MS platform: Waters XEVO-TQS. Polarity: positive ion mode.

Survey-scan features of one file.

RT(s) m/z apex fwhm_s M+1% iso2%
22 628.443 1.0e7 14 - -
33 539.918 9.7e6 28 - -
33 606.168 9.2e6 23 - -
36 515.722 1.3e8 13 - -
36 515.786 1.3e8 13 - -
36 515.914 1.3e8 13 - -
36 515.850 1.3e8 13 - -
36 516.298 1.3e8 13 - -
36 516.362 1.3e8 13 - -
36 516.106 1.3e8 13 - -
36 516.042 1.3e8 13 - -
36 515.978 1.3e8 13 - -
36 516.234 1.3e8 13 - -
36 516.170 1.3e8 13 - -
36 516.426 1.3e8 13 - -
36 516.490 1.3e8 13 - -
36 516.554 1.2e8 13 - -
36 516.618 9.8e7 13 - -
36 516.682 8.6e7 13 - -
36 516.746 7.4e7 9 - -
36 533.645 2.4e7 13 - -
36 555.024 1.8e7 20 - -
36 709.477 1.5e7 30 - -
39 445.757 9.0e6 19 - -
39 334.884 8.4e6 19 - -
42 561.937 8.8e6 26 - -
45 460.159 1.1e7 92 - -
52 460.352 1.1e7 79 - -
52 570.515 9.5e6 90 - -
52 754.602 9.1e6 25 - -
52 752.362 8.8e6 22 - -
55 540.622 1.2e7 402 - -
55 584.789 1.2e7 79 - -
55 539.982 1.1e7 28 - -
55 628.699 9.9e6 63 - -
55 622.746 9.7e6 60 - -
55 139.625 9.5e6 25 - -
55 460.608 8.4e6 35 - -
55 542.606 7.8e6 16 - -
58 711.334 9.6e6 22 - -
